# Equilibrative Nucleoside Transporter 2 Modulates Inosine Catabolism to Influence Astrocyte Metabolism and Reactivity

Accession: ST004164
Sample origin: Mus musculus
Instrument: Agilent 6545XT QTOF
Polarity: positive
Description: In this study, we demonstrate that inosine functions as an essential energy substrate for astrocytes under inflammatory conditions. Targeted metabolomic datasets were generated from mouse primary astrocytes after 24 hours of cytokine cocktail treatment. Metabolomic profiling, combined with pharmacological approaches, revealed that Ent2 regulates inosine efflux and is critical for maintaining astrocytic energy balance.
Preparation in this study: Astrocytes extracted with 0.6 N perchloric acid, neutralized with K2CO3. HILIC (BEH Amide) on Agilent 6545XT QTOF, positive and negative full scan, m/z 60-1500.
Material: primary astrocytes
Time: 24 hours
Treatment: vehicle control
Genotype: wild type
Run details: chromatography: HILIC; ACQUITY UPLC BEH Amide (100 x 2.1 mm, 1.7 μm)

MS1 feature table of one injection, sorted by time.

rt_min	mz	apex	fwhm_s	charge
1.46	269.197	1.1e3	8	-
1.47	129.102	6.9e2	18	-
1.47	183.102	5.5e2	45	-
1.47	212.165	5.2e2	6	-
1.47	447.343	3.1e2	3	-
1.48	222.112	4.8e2	28	-
1.49	368.015	7.0e2	7	-
1.49	83.050	6.1e2	13	-
1.49	252.157	3.4e2	3	-
1.49	286.993	3.2e2	4	-
1.50	104.071	1.3e3	19	-
1.50	283.949	9.0e2	7	-
1.50	421.328	4.5e2	27	-
1.50	308.139	4.4e2	5	-
1.50	179.106	3.4e2	11	-
1.50	165.091	3.3e2	4	-
1.50	111.044	1.5e3	8	-
1.50	467.245	1.1e3	5	-
1.50	109.064	6.7e2	16	-
1.50	85.028	4.9e2	17	-
1.50	546.998	3.8e2	2	-
1.50	117.110	3.1e2	7	-
1.50	336.974	3.0e2	3	-
1.50	151.113	2.7e2	3	-
1.51	241.030	1.2e3	6	-
1.51	371.264	1.1e3	6	-
1.51	209.988	5.3e2	6	-
1.51	279.079	4.8e2	4	-
1.51	211.133	3.7e2	25	-
1.52	300.968	1.3e3	6	-
1.52	258.181	5.4e2	6	-
1.52	306.976	4.8e2	8	-
1.52	322.950	3.9e2	5	-
1.52	57.034	2.7e2	4	-
1.53	150.112	1.5e3	10	-
1.53	263.012	7.2e2	7	-
1.53	231.170	5.8e2	6	-
1.53	327.179	3.5e2	17	-
1.53	413.264	2.7e2	4	-
1.54	166.086	3.7e2	8	-
1.54	247.019	3.7e2	4	-
1.54	57.070	3.3e2	5	-
1.54	468.247	2.6e2	3	-
1.54	449.357	2.5e2	5	-
1.55	88.076	3.5e2	18	-
1.55	198.122	3.3e2	10	-
1.55	215.978	4.5e2	5	-
1.55	141.065	3.2e2	8	-
1.56	132.102	3.3e2	4	-
1.56	112.076	3.3e2	8	-
1.57	147.168	7.9e2	28	-
1.57	425.361	4.9e2	37	-
1.57	142.142	2.4e2	2	-
1.58	113.115	4.3e2	14	-
1.59	228.194	4.0e2	33	-
1.59	199.192	3.3e2	19	-
1.59	85.910	3.0e2	27	-
1.60	84.045	1.1e3	22	-
1.60	198.149	4.0e2	7	-
1.60	208.100	4.0e2	6	-
1.60	165.090	2.8e2	3	-
1.60	82.065	1.5e3	13	-
1.60	168.065	9.2e2	12	-
1.60	149.082	6.7e2	7	-
1.60	99.055	4.1e2	8	-
1.60	184.179	3.7e2	9	-
1.61	144.085	6.4e2	10	-
1.62	155.070	5.2e2	40	-
1.63	245.095	4.5e2	10	-
1.63	350.028	4.2e2	6	-
1.63	166.061	3.2e2	5	-
1.64	108.044	1.4e3	9	-
1.64	80.050	8.6e2	10	-
1.64	168.098	3.8e2	3	-
1.65	70.065	6.0e2	28	-
1.65	155.108	4.2e2	6	-
1.66	526.337	2.7e2	4	-
1.67	120.038	1.3e3	9	-
1.67	261.188	3.6e2	10	-
1.67	250.891	3.4e2	5	-
1.68	200.037	8.6e2	13	-
1.68	130.086	5.0e2	17	-
1.68	157.169	4.3e2	34	-
1.68	181.123	4.1e2	20	-
1.69	267.096	3.2e2	6	-
1.70	137.096	7.3e2	16	-
1.70	124.076	5.1e2	4	-
1.70	82.040	4.6e2	8	-
1.70	288.288	3.6e2	3	-
1.70	59.049	2.9e2	7	-
1.70	96.044	2.7e2	5	-
1.70	241.003	4.8e2	18	-
1.70	74.096	4.3e2	17	-
1.70	83.050	2.6e2	2	-
1.71	213.068	3.3e2	7	-
1.73	143.117	2.6e2	5	-
1.74	178.134	8.3e2	14	-
1.74	128.126	3.4e2	5	-
1.74	166.086	2.6e2	5	-
1.75	235.020	6.8e2	12	-
1.75	198.111	3.3e2	4	-
1.76	196.082	9.2e2	10	-
1.76	185.128	3.9e2	4	-
1.76	262.981	3.6e2	13	-
1.76	250.890	3.2e2	5	-
1.77	144.011	7.6e2	14	-
1.77	165.090	2.8e2	4	-
1.78	105.954	5.9e2	15	-
1.78	112.095	4.1e2	11	-
1.79	150.112	1.1e3	10	-
1.79	317.200	5.0e2	4	-
1.80	466.220	8.0e2	5	-
1.80	195.122	3.8e2	12	-
1.80	85.910	3.2e2	6	-
1.80	59.049	2.8e2	3	-
1.80	103.955	1.4e3	15	-
1.80	339.140	9.2e2	8	-
1.80	160.901	7.8e2	32	-
1.80	152.070	6.7e2	37	-
1.80	248.063	5.3e2	7	-
1.81	73.084	4.2e2	27	-
1.81	140.125	3.3e2	3	-
1.82	200.094	9.5e2	30	-
1.82	110.096	7.9e2	26	-
1.82	169.132	3.3e2	4	-
1.83	223.976	8.1e2	20	-
1.83	198.196	8.1e2	5	-
1.83	260.996	3.8e2	6	-
1.84	113.060	8.7e2	27	-
1.84	370.106	7.5e2	10	-
1.84	55.054	5.7e2	7	-
1.84	109.076	5.4e2	41	-
1.84	155.107	3.9e2	7	-
1.84	143.154	3.6e2	12	-
1.84	288.288	2.7e2	6	-
1.85	93.044	8.4e2	11	-
1.85	100.113	5.7e2	4	-
1.85	128.126	3.8e2	4	-
1.85	208.071	3.8e2	5	-
1.85	83.049	3.7e2	5	-
1.85	100.076	3.4e2	4	-
1.85	139.050	9.9e2	12	-
1.85	96.080	6.8e2	27	-
1.85	95.024	6.1e2	9	-
1.85	247.074	5.9e2	12	-
1.85	83.085	5.9e2	9	-
1.86	80.948	7.9e2	3	-
1.86	86.071	6.3e2	9	-
1.86	96.922	6.0e2	2	-
1.86	189.073	4.2e2	3	-
1.87	272.185	1.1e3	5	-
1.87	213.068	9.1e2	4	-
1.87	112.895	7.4e2	2	-
1.87	376.183	6.0e2	3	-
1.87	330.056	5.9e2	9	-
1.87	185.165	5.6e2	4	-
1.87	253.061	5.6e2	2	-
1.87	299.015	5.6e2	7	-
1.87	290.122	5.3e2	6	-
1.87	196.143	4.2e2	16	-
1.87	267.972	3.7e2	2	-
1.87	421.328	3.0e2	6	-
1.88	225.035	5.6e2	4	-
1.88	250.987	4.5e2	7	-
1.88	142.122	4.0e2	5	-
1.88	240.101	3.7e2	4	-
1.88	120.019	3.2e2	3	-
1.89	91.054	9.7e2	5	-
1.89	118.065	8.2e2	3	-
1.89	399.346	7.5e2	7	-
1.89	181.999	7.2e2	2	-
1.89	165.009	7.1e2	2	-
1.89	183.020	6.9e2	2	-
1.89	391.283	6.4e2	2	-
1.89	244.011	6.3e2	6	-
1.89	183.996	6.1e2	3	-
1.90	446.052	1.2e3	5	-
1.90	141.010	1.0e3	2	-
1.90	395.047	4.9e2	6	-
1.90	442.058	3.6e2	3	-
1.90	444.055	1.0e3	5	-
1.90	713.064	9.6e2	4	-
1.90	711.066	9.0e2	4	-
1.90	391.052	8.5e2	6	-
1.90	497.058	6.6e2	4	-
1.90	448.049	6.0e2	5	-
1.90	501.052	5.8e2	5	-
1.90	709.070	4.2e2	3	-
1.90	717.058	4.0e2	3	-
1.91	499.055	8.7e2	4	-
1.91	715.061	7.6e2	4	-
1.92	393.050	8.4e2	6	-
1.92	389.054	3.9e2	4	-
1.92	554.055	3.8e2	10	-
1.94	1194.085	5.8e2	12	-
1.94	553.056	4.2e2	11	-
1.95	552.058	4.4e2	8	-
1.96	1196.081	4.3e2	12	-
1.98	1192.088	4.7e2	12	-
1.99	73.034	4.0e2	9	-
